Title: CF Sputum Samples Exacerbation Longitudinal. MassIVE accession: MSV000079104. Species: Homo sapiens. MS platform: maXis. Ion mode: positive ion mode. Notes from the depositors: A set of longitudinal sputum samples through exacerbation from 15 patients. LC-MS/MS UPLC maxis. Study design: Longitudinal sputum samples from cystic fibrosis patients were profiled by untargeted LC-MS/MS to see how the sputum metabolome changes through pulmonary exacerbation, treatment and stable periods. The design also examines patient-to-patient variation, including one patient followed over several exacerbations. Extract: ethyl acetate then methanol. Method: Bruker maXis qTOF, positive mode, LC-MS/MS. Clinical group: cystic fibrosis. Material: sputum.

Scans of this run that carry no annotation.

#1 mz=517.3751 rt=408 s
[517.373, 100]
[432.839, 4]
[326.188, 3]
[399.078, 3]
[342.833, 3]
[513.155, 3]
[367.837, 3]
[274.919, 3]
[302.156, 3]
[354.872, 3]

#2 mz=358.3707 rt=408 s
[358.370, 100]
[340.356, 30]
[254.879, 28]
[297.864, 27]
[281.906, 26]
[196.915, 26]
[279.888, 25]
[106.087, 24]
[309.895, 24]
[194.915, 23]

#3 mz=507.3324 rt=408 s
[507.332, 100]
[462.272, 16]
[504.321, 13]
[177.056, 13]
[251.090, 12]
[292.887, 12]
[158.976, 11]
[196.014, 11]
[367.324, 11]
[378.850, 11]

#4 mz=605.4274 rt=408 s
[605.423, 100]
[467.830, 36]
[574.763, 36]
[351.831, 30]
[506.733, 29]
[522.799, 28]
[399.225, 27]
[328.875, 26]
[532.779, 25]
[393.879, 25]

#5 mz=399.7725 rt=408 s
[313.204, 100]
[331.216, 85]
[339.217, 81]
[331.238, 75]
[332.229, 70]
[290.891, 67]
[379.865, 65]
[173.098, 64]
[353.041, 64]
[370.257, 64]

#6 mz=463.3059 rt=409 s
[463.306, 100]
[337.169, 26]
[297.830, 19]
[374.847, 19]
[280.898, 19]
[253.882, 16]
[309.871, 16]
[396.866, 16]
[91.057, 15]
[295.194, 15]

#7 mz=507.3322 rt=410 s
[507.334, 100]
[352.886, 23]
[367.368, 22]
[304.912, 21]
[461.276, 21]
[374.847, 20]
[370.341, 19]
[123.027, 19]
[460.827, 19]
[389.852, 18]

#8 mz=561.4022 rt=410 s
[561.402, 100]
[240.139, 43]
[140.140, 40]
[103.042, 39]
[438.900, 37]
[177.111, 37]
[359.382, 37]
[134.947, 35]
[534.324, 31]
[382.858, 30]

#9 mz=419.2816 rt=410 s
[419.280, 100]
[339.218, 57]
[124.998, 51]
[313.205, 49]
[321.216, 42]
[162.948, 34]
[331.214, 33]
[393.804, 32]
[377.158, 29]
[328.042, 29]

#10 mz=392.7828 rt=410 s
[295.205, 100]
[313.205, 93]
[339.225, 93]
[333.860, 76]
[104.112, 75]
[316.216, 71]
[266.949, 69]
[140.144, 63]
[357.242, 63]
[374.362, 62]

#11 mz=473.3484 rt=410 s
[473.349, 100]
[391.812, 7]
[380.851, 7]
[387.330, 7]
[423.178, 6]
[417.312, 6]
[417.775, 6]
[330.856, 5]
[446.857, 5]
[421.767, 5]

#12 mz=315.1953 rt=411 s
[278.906, 100]
[152.959, 80]
[180.958, 60]
[231.921, 60]
[126.967, 57]
[242.901, 55]
[268.894, 49]
[232.922, 48]
[230.940, 44]
[132.931, 43]

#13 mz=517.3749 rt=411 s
[517.376, 100]
[271.954, 28]
[429.136, 24]
[451.205, 24]
[129.104, 20]
[387.161, 20]
[385.894, 20]
[418.846, 20]
[436.805, 20]
[435.865, 20]

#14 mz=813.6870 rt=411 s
[184.075, 100]
[185.074, 11]
[208.000, 11]
[125.004, 11]
[714.728, 9]
[235.114, 7]
[722.859, 7]
[104.108, 7]
[622.572, 7]
[679.690, 7]

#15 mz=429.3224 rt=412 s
[429.322, 100]
[276.899, 15]
[330.914, 13]
[370.902, 13]
[367.192, 12]
[265.241, 12]
[297.287, 10]
[98.099, 10]
[181.023, 10]
[320.848, 10]

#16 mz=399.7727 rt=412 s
[339.225, 100]
[295.194, 79]
[313.200, 66]
[351.652, 60]
[260.929, 58]
[345.066, 55]
[372.159, 54]
[357.291, 52]
[383.891, 52]
[296.198, 49]

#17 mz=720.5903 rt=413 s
[184.075, 100]
[185.072, 16]
[720.585, 11]
[561.224, 10]
[542.813, 10]
[568.724, 9]
[166.064, 9]
[237.084, 8]
[211.205, 8]
[431.005, 8]

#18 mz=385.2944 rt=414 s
[385.295, 100]
[313.205, 45]
[321.211, 43]
[172.959, 32]
[194.909, 31]
[283.154, 31]
[294.907, 31]
[268.168, 31]
[337.905, 31]
[359.782, 30]

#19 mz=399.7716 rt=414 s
[339.227, 100]
[331.217, 91]
[313.210, 75]
[295.202, 72]
[239.252, 44]
[314.214, 41]
[317.203, 41]
[282.912, 33]
[111.120, 32]
[374.897, 32]

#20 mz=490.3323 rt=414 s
[447.288, 100]
[448.285, 78]
[488.760, 46]
[368.321, 39]
[336.904, 34]
[357.163, 34]
[111.122, 33]
[308.897, 33]
[417.332, 30]
[310.922, 30]

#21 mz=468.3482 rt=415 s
[294.318, 100]
[295.321, 46]
[312.329, 35]
[313.335, 26]
[296.319, 25]
[155.012, 20]
[448.318, 16]
[466.333, 13]
[339.239, 12]
[241.035, 12]

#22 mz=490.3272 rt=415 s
[445.273, 100]
[176.995, 54]
[447.286, 51]
[488.368, 23]
[339.224, 18]
[446.277, 18]
[367.314, 17]
[429.282, 17]
[320.181, 16]
[355.352, 16]

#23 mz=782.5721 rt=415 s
[184.075, 100]
[782.569, 80]
[723.497, 40]
[464.384, 30]
[146.985, 28]
[514.360, 27]
[709.311, 26]
[592.775, 25]
[510.297, 24]
[577.529, 24]

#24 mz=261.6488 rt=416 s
[218.936, 100]
[236.949, 77]
[221.932, 38]
[180.942, 37]
[136.935, 35]
[243.957, 34]
[173.129, 33]
[220.946, 33]
[118.920, 32]
[238.944, 32]

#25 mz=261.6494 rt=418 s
[236.947, 100]
[200.931, 70]
[218.941, 51]
[255.957, 37]
[234.952, 35]
[158.998, 34]
[226.959, 33]
[219.942, 32]
[233.898, 30]
[192.939, 28]

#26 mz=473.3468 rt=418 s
[473.346, 100]
[374.370, 13]
[159.046, 11]
[343.220, 11]
[357.859, 10]
[202.053, 10]
[278.332, 10]
[363.164, 10]
[180.960, 10]
[387.882, 10]

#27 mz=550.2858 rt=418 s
[184.076, 100]
[479.245, 40]
[461.250, 37]
[462.228, 33]
[443.231, 28]
[494.815, 28]
[505.294, 28]
[236.012, 27]
[416.292, 27]
[115.955, 26]

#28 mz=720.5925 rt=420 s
[184.074, 100]
[720.595, 19]
[718.585, 14]
[173.134, 11]
[122.108, 9]
[185.078, 9]
[173.184, 9]
[552.309, 8]
[186.082, 8]
[640.753, 8]

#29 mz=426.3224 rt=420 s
[339.224, 100]
[220.934, 58]
[417.312, 51]
[385.176, 43]
[416.316, 42]
[259.071, 41]
[262.165, 41]
[300.874, 40]
[368.895, 40]
[342.203, 39]

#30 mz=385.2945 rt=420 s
[385.294, 100]
[295.196, 41]
[331.210, 31]
[180.957, 25]
[268.953, 23]
[327.149, 22]
[162.950, 22]
[225.881, 22]
[108.097, 21]
[198.970, 21]

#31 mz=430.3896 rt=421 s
[311.296, 100]
[312.298, 23]
[339.221, 17]
[331.204, 13]
[294.900, 13]
[413.288, 10]
[390.898, 9]
[144.078, 9]
[300.886, 9]
[428.736, 9]

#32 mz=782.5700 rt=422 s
[184.075, 100]
[724.498, 48]
[782.574, 42]
[146.982, 38]
[599.496, 26]
[723.507, 25]
[389.330, 22]
[512.984, 21]
[617.389, 21]
[725.521, 21]

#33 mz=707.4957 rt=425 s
[707.496, 100]
[528.479, 10]
[413.385, 10]
[133.088, 10]
[309.223, 9]
[414.847, 8]
[267.112, 8]
[565.563, 8]
[684.493, 7]
[568.207, 7]

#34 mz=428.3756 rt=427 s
[162.948, 100]
[264.265, 50]
[269.929, 50]
[301.371, 45]
[339.222, 45]
[180.963, 43]
[390.383, 43]
[371.245, 42]
[336.871, 41]
[311.299, 41]

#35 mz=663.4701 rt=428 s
[663.471, 100]
[549.721, 23]
[569.370, 18]
[549.431, 18]
[587.255, 18]
[201.070, 18]
[303.898, 18]
[520.231, 17]
[604.359, 17]
[113.097, 16]

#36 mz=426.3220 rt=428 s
[288.919, 100]
[417.315, 62]
[426.321, 57]
[416.313, 51]
[307.207, 49]
[180.967, 46]
[343.195, 43]
[359.959, 42]
[207.074, 42]
[293.187, 41]

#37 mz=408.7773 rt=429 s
[184.074, 100]
[265.271, 59]
[313.210, 46]
[264.270, 44]
[336.896, 35]
[371.272, 35]
[175.125, 33]
[331.212, 31]
[352.875, 31]
[370.886, 30]

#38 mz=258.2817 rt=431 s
[200.927, 100]
[234.944, 54]
[254.955, 47]
[236.948, 41]
[200.952, 35]
[239.936, 32]
[213.926, 32]
[218.935, 29]
[121.967, 26]
[195.911, 26]

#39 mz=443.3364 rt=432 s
[443.337, 100]
[379.873, 5]
[327.210, 4]
[138.985, 4]
[314.226, 4]
[261.125, 4]
[294.200, 3]
[381.850, 3]
[120.980, 3]
[408.914, 3]

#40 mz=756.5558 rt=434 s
[184.074, 100]
[756.566, 21]
[698.491, 14]
[697.469, 9]
[573.484, 9]
[574.492, 8]
[612.744, 7]
[441.236, 7]
[287.990, 6]
[455.192, 6]

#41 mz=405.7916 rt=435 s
[184.075, 100]
[373.767, 94]
[313.211, 86]
[264.268, 83]
[313.277, 68]
[331.219, 67]
[357.238, 54]
[339.224, 48]
[246.135, 44]
[321.212, 44]

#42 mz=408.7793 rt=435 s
[184.073, 100]
[331.218, 91]
[313.204, 63]
[264.273, 52]
[321.215, 44]
[352.872, 44]
[295.197, 39]
[364.262, 36]
[370.889, 32]
[313.391, 28]

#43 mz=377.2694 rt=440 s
[294.900, 100]
[276.898, 84]
[312.920, 77]
[292.907, 56]
[249.019, 56]
[311.885, 54]
[188.927, 52]
[252.229, 51]
[256.875, 50]
[286.853, 50]

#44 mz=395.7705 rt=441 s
[340.225, 100]
[296.917, 65]
[294.897, 64]
[108.095, 58]
[393.222, 56]
[261.164, 55]
[364.246, 55]
[214.935, 53]
[355.258, 52]
[264.280, 52]

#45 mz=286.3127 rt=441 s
[271.875, 100]
[269.923, 93]
[219.891, 91]
[244.925, 90]
[178.944, 85]
[234.939, 85]
[240.911, 77]
[198.914, 75]
[174.928, 74]
[234.995, 72]

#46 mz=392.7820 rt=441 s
[337.206, 100]
[331.219, 66]
[339.219, 54]
[265.871, 45]
[274.170, 44]
[338.996, 42]
[279.174, 41]
[319.192, 41]
[303.188, 41]
[267.164, 40]

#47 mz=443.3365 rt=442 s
[443.338, 100]
[311.298, 20]
[339.223, 19]
[364.136, 17]
[323.233, 17]
[358.872, 17]
[306.900, 15]
[337.212, 15]
[348.878, 14]
[364.428, 14]

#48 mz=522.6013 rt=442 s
[522.603, 100]
[184.078, 33]
[384.265, 22]
[463.146, 22]
[420.864, 19]
[168.066, 19]
[468.825, 18]
[311.158, 18]
[410.820, 18]
[331.229, 17]

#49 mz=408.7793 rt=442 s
[184.077, 100]
[295.201, 55]
[331.220, 36]
[339.233, 35]
[313.205, 35]
[314.214, 31]
[294.187, 20]
[364.261, 20]
[368.889, 20]
[158.968, 19]

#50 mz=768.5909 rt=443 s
[184.075, 100]
[765.545, 51]
[768.582, 33]
[709.511, 31]
[766.538, 29]
[638.252, 15]
[624.764, 14]
[127.151, 13]
[478.358, 13]
[634.241, 13]

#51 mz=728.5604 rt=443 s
[337.278, 100]
[338.278, 46]
[339.295, 39]
[392.295, 34]
[308.310, 33]
[184.076, 24]
[198.053, 22]
[460.272, 21]
[294.941, 21]
[587.539, 21]

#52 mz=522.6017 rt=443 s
[522.602, 100]
[331.976, 24]
[211.931, 23]
[302.111, 23]
[184.075, 22]
[270.312, 21]
[478.347, 21]
[419.306, 21]
[230.931, 20]
[346.894, 20]

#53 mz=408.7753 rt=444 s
[313.207, 100]
[184.074, 81]
[331.217, 71]
[264.270, 69]
[370.887, 60]
[292.903, 57]
[368.887, 33]
[363.223, 33]
[135.118, 32]
[357.870, 31]

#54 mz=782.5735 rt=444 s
[184.074, 100]
[782.571, 94]
[724.490, 35]
[599.500, 35]
[723.496, 34]
[639.567, 25]
[505.341, 21]
[294.210, 18]
[711.550, 18]
[577.528, 17]

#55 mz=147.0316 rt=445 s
[135.104, 100]
[106.005, 53]
[134.099, 30]
[124.975, 27]
[124.015, 21]
[120.081, 17]
[105.953, 15]
[134.942, 15]
[106.074, 14]
[133.074, 9]

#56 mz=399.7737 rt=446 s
[321.213, 100]
[339.225, 63]
[313.203, 36]
[295.193, 31]
[331.217, 29]
[181.026, 20]
[300.187, 19]
[357.239, 18]
[385.237, 18]
[135.115, 18]

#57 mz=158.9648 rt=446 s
[146.087, 100]
[106.968, 63]
[116.969, 49]
[138.952, 49]
[145.076, 38]
[104.047, 34]
[136.975, 32]
[116.932, 28]

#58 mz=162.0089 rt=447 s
[135.103, 100]
[120.082, 87]
[106.968, 63]
[69.038, 56]
[143.978, 54]
[134.098, 51]
[148.117, 50]
[142.974, 49]
[131.063, 47]
[160.102, 46]

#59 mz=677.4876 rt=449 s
[677.485, 100]
[488.268, 18]
[385.116, 15]
[546.236, 14]
[517.429, 13]
[345.288, 12]
[582.648, 12]
[391.851, 11]
[595.278, 11]
[260.200, 11]

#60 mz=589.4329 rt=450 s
[589.434, 100]
[319.850, 7]
[360.832, 6]
[222.923, 5]
[429.837, 5]
[499.835, 5]
[478.797, 5]
[240.917, 5]
[123.077, 4]
[305.117, 4]

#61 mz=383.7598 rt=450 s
[364.260, 100]
[233.913, 43]
[266.156, 39]
[314.099, 39]
[135.002, 36]
[360.242, 33]
[270.924, 32]
[149.136, 31]
[111.118, 30]
[136.938, 30]

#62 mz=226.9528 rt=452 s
[149.015, 100]
[132.004, 50]
[104.985, 30]
[131.000, 29]
[101.953, 28]
[184.968, 27]
[113.998, 27]
[128.964, 26]
[163.034, 26]
[116.973, 25]

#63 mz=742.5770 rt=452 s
[184.075, 100]
[684.502, 16]
[683.499, 14]
[413.256, 10]
[185.081, 9]
[304.917, 8]
[361.229, 7]
[135.007, 7]
[582.792, 7]
[324.899, 7]

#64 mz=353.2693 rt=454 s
[222.911, 100]
[254.879, 60]
[239.147, 58]
[294.902, 58]
[290.925, 57]
[304.204, 57]
[112.026, 54]
[274.952, 54]
[331.885, 54]
[243.873, 53]

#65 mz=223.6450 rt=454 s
[170.962, 100]
[131.001, 96]
[196.957, 77]
[199.998, 62]
[219.062, 58]
[172.029, 56]
[149.013, 55]
[101.952, 54]
[111.120, 54]
[153.952, 54]

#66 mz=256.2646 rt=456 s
[140.921, 100]
[158.930, 89]
[198.913, 64]
[216.941, 64]
[150.957, 57]
[221.920, 54]
[208.909, 53]
[117.037, 50]
[102.089, 48]
[198.017, 46]

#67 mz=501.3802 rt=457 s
[501.377, 100]
[199.133, 11]
[231.152, 11]
[107.081, 10]
[346.872, 10]
[376.811, 10]
[292.911, 10]
[440.318, 9]
[443.184, 9]
[451.201, 9]

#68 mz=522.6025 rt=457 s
[522.600, 100]
[324.397, 15]
[335.196, 15]
[460.024, 14]
[339.246, 13]
[109.101, 12]
[240.025, 12]
[276.879, 12]
[320.915, 12]
[515.900, 12]

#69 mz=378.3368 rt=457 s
[294.902, 100]
[293.182, 78]
[311.190, 65]
[312.927, 52]
[359.891, 51]
[146.019, 47]
[253.147, 47]
[315.926, 47]
[249.927, 45]
[309.097, 45]

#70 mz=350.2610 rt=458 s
[112.029, 100]
[223.050, 87]
[231.145, 77]
[313.209, 71]
[295.198, 69]
[331.219, 67]
[131.001, 56]
[149.013, 28]
[313.275, 22]
[332.218, 17]

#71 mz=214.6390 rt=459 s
[131.001, 100]
[112.992, 29]
[98.975, 19]
[173.064, 18]
[97.994, 17]
[109.103, 15]
[185.125, 15]
[125.985, 14]
[133.000, 14]
[208.046, 13]

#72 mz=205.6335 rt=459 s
[131.001, 100]
[149.013, 60]
[112.991, 45]
[98.973, 18]
[167.021, 14]
[132.004, 13]
[125.980, 12]
[147.101, 11]
[116.986, 11]
[152.008, 11]

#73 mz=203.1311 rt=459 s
[131.002, 100]
[149.015, 54]
[98.978, 45]
[112.989, 36]
[116.969, 27]
[160.937, 27]
[106.993, 24]
[158.966, 23]
[95.086, 22]
[109.103, 21]

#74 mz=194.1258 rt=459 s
[149.011, 100]
[131.003, 65]
[140.951, 39]
[125.024, 39]
[112.990, 37]
[167.079, 35]
[118.998, 29]
[98.978, 27]
[95.083, 14]
[167.022, 7]

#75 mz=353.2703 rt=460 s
[112.029, 100]
[131.003, 82]
[331.222, 81]
[313.208, 70]
[332.220, 67]
[112.991, 63]
[149.015, 61]
[295.198, 54]
[296.203, 50]
[315.209, 47]

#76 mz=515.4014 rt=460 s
[350.261, 100]
[350.764, 44]
[351.262, 11]
[370.783, 8]
[352.261, 6]
[359.767, 6]
[351.763, 6]
[313.278, 6]
[231.144, 4]
[350.142, 4]

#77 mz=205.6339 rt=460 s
[131.001, 100]
[98.975, 63]
[112.991, 58]
[149.014, 51]
[95.084, 25]
[100.992, 25]
[164.047, 24]
[91.058, 23]
[146.961, 23]
[167.019, 23]

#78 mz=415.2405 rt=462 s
[313.209, 100]
[331.219, 81]
[413.322, 58]
[295.198, 43]
[321.208, 42]
[358.245, 41]
[332.214, 37]
[96.091, 36]
[125.002, 33]
[273.848, 33]

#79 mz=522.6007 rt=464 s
[522.600, 100]
[366.371, 8]
[348.367, 7]
[339.221, 7]
[193.124, 7]
[493.829, 7]
[124.999, 7]
[478.340, 7]
[357.230, 7]
[139.009, 6]

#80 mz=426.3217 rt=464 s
[426.320, 100]
[339.219, 53]
[417.316, 53]
[343.195, 44]
[220.934, 42]
[240.130, 38]
[267.984, 38]
[321.211, 38]
[411.318, 38]
[406.294, 37]

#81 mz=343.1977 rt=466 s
[343.196, 100]
[119.022, 36]
[201.041, 32]
[167.110, 28]
[110.982, 28]
[151.013, 27]
[338.246, 27]
[94.982, 25]
[181.104, 25]
[198.017, 25]

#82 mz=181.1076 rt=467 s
[134.944, 100]
[158.975, 79]
[112.037, 53]
[171.984, 51]
[103.986, 46]
[106.081, 46]
[146.959, 43]
[132.993, 39]
[121.105, 38]
[124.089, 37]

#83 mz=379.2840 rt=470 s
[299.195, 100]
[319.199, 89]
[337.203, 80]
[312.922, 75]
[111.011, 64]
[180.965, 60]
[223.060, 54]
[338.210, 54]
[339.242, 54]
[219.171, 53]

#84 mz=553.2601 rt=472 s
[553.259, 100]
[419.188, 13]
[504.341, 7]
[312.032, 5]
[241.969, 4]
[420.174, 4]
[348.921, 4]
[129.988, 4]
[449.448, 4]
[321.211, 3]

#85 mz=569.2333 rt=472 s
[569.230, 100]
[525.338, 17]
[412.892, 11]
[435.782, 10]
[176.993, 10]
[317.186, 10]
[392.817, 10]
[137.138, 9]
[427.319, 9]
[243.149, 9]

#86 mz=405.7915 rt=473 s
[321.208, 100]
[339.223, 86]
[184.074, 71]
[240.034, 54]
[264.269, 52]
[313.209, 48]
[331.212, 44]
[337.202, 44]
[314.221, 40]
[320.195, 40]

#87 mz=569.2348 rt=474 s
[569.234, 100]
[226.963, 7]
[426.312, 6]
[244.953, 6]
[121.085, 6]
[417.324, 5]
[465.364, 5]
[226.959, 5]
[566.320, 5]
[342.221, 5]

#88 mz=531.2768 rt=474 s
[119.085, 100]
[120.092, 32]
[263.128, 22]
[133.068, 18]
[339.213, 16]
[135.081, 15]
[175.054, 13]
[420.807, 12]
[277.264, 12]
[199.111, 12]

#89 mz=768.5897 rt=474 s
[184.074, 100]
[768.587, 37]
[709.521, 26]
[146.984, 22]
[553.257, 15]
[710.518, 15]
[625.523, 15]
[707.490, 11]
[563.543, 9]
[555.269, 9]

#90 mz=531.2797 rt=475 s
[119.085, 100]
[120.089, 39]
[91.057, 16]
[322.897, 16]
[350.827, 16]
[129.066, 15]
[376.116, 15]
[117.071, 15]
[486.286, 15]
[135.081, 14]

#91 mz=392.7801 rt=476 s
[184.075, 100]
[340.224, 79]
[295.198, 67]
[324.867, 55]
[331.222, 54]
[261.160, 51]
[358.236, 51]
[313.205, 50]
[240.911, 48]
[265.160, 48]

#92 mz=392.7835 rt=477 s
[331.214, 100]
[325.207, 61]
[279.235, 50]
[313.211, 50]
[319.204, 47]
[364.257, 46]
[312.908, 43]
[349.248, 41]
[324.878, 40]
[339.222, 40]

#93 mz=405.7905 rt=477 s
[184.074, 100]
[337.201, 69]
[295.197, 34]
[313.203, 27]
[292.904, 25]
[264.268, 24]
[296.209, 24]
[339.226, 23]
[98.988, 18]
[96.095, 16]

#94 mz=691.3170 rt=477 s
[184.077, 100]
[691.321, 75]
[555.752, 18]
[264.251, 17]
[186.082, 15]
[448.803, 15]
[338.839, 14]
[344.836, 13]
[505.752, 13]
[387.263, 13]

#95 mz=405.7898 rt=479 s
[264.271, 100]
[184.075, 99]
[313.209, 84]
[339.219, 78]
[337.397, 45]
[337.213, 44]
[322.226, 39]
[319.194, 37]
[295.195, 33]
[340.227, 32]

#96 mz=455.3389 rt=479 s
[455.336, 100]
[260.926, 56]
[125.006, 54]
[331.211, 49]
[352.870, 45]
[104.114, 38]
[295.331, 36]
[418.312, 34]
[292.904, 32]
[236.235, 31]

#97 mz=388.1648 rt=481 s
[147.118, 100]
[148.121, 37]
[249.122, 26]
[365.261, 26]
[365.151, 25]
[374.154, 23]
[347.143, 23]
[368.677, 23]
[161.135, 22]
[281.198, 22]

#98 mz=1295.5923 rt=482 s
[1295.595, 100]
[659.288, 74]
[660.299, 32]
[977.473, 26]
[977.959, 24]
[655.339, 18]
[217.158, 15]
[678.326, 15]
[160.117, 15]
[381.286, 14]

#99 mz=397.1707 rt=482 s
[147.118, 100]
[365.153, 24]
[189.165, 23]
[321.218, 17]
[339.222, 15]
[347.143, 14]
[331.217, 14]
[357.229, 14]
[133.101, 13]
[356.171, 11]

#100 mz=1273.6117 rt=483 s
[637.305, 100]
[639.300, 23]
[638.310, 19]
[639.340, 14]
[637.855, 12]
[637.146, 12]
[582.259, 11]
[1186.509, 10]
[659.299, 9]
[835.682, 9]

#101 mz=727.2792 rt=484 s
[659.291, 100]
[337.273, 71]
[392.294, 40]
[339.291, 27]
[338.280, 24]
[184.071, 22]
[307.301, 18]
[684.524, 18]
[146.983, 16]
[454.853, 15]

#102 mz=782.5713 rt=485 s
[184.075, 100]
[782.573, 78]
[724.511, 31]
[723.492, 27]
[146.984, 19]
[599.503, 14]
[478.337, 12]
[553.258, 11]
[339.291, 10]
[600.511, 10]

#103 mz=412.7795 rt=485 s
[340.226, 100]
[339.221, 98]
[321.212, 88]
[357.233, 82]
[322.222, 59]
[181.034, 57]
[265.978, 56]
[261.157, 54]
[154.942, 52]
[374.662, 52]

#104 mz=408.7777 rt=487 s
[184.074, 100]
[264.274, 58]
[331.218, 42]
[265.274, 32]
[339.219, 29]
[248.253, 26]
[322.311, 23]
[292.898, 22]
[313.201, 22]
[307.866, 22]

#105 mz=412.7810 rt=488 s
[339.226, 100]
[340.226, 47]
[321.217, 35]
[357.232, 30]
[198.973, 30]
[358.236, 28]
[194.943, 25]
[319.190, 21]
[371.257, 20]
[260.148, 17]

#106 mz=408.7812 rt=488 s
[184.074, 100]
[313.206, 57]
[295.198, 32]
[264.265, 26]
[331.219, 21]
[309.216, 19]
[334.872, 19]
[389.161, 18]
[302.052, 18]
[406.800, 17]

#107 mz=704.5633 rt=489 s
[184.074, 100]
[339.295, 59]
[563.537, 44]
[564.541, 29]
[561.537, 28]
[173.079, 25]
[438.204, 25]
[219.210, 25]
[365.314, 23]
[158.963, 23]

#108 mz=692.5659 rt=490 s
[184.074, 100]
[621.971, 15]
[288.909, 14]
[673.189, 14]
[185.083, 13]
[550.776, 13]
[655.416, 13]
[271.114, 12]
[410.163, 12]
[295.201, 11]

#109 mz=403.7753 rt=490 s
[337.212, 100]
[264.273, 70]
[319.190, 68]
[184.076, 53]
[367.383, 47]
[374.235, 47]
[399.217, 47]
[157.022, 45]
[401.244, 45]
[279.219, 42]

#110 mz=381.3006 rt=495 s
[313.201, 100]
[331.217, 90]
[112.031, 82]
[363.248, 57]
[323.230, 42]
[136.938, 36]
[133.035, 35]
[324.247, 35]
[313.916, 35]
[341.257, 35]

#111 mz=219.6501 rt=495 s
[131.001, 100]
[149.012, 40]
[98.978, 30]
[109.103, 30]
[112.990, 28]
[114.992, 26]
[135.030, 24]
[134.994, 24]
[97.992, 22]
[188.063, 22]

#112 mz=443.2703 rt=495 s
[341.238, 100]
[323.228, 83]
[359.249, 78]
[360.253, 25]
[377.251, 16]
[343.220, 14]
[324.234, 12]
[128.989, 10]
[197.082, 10]
[397.263, 10]

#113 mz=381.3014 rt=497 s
[359.253, 100]
[341.232, 80]
[131.001, 77]
[112.027, 68]
[323.235, 60]
[339.219, 49]
[342.244, 48]
[357.237, 44]
[285.160, 41]
[113.028, 40]

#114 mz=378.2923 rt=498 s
[112.029, 100]
[245.162, 48]
[341.234, 39]
[339.221, 34]
[359.248, 33]
[378.291, 32]
[321.216, 30]
[294.907, 26]
[323.226, 25]
[246.172, 25]

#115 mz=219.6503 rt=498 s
[95.087, 100]
[149.012, 97]
[131.007, 71]
[185.079, 62]
[209.081, 49]
[149.138, 42]
[162.937, 41]
[153.023, 38]
[200.929, 38]
[112.989, 36]

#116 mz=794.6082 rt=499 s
[184.074, 100]
[794.609, 46]
[735.535, 36]
[606.557, 18]
[792.606, 17]
[366.145, 15]
[204.090, 11]
[605.550, 11]
[736.538, 11]
[732.505, 10]

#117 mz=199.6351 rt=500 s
[156.961, 100]
[176.984, 71]
[174.973, 66]
[128.116, 54]
[110.065, 53]
[140.962, 51]
[186.055, 51]
[111.082, 45]
[158.963, 41]
[126.074, 38]

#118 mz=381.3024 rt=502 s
[131.003, 100]
[341.235, 73]
[323.226, 62]
[342.242, 43]
[112.027, 40]
[359.259, 32]
[109.103, 31]
[360.253, 27]
[377.257, 25]
[132.999, 24]
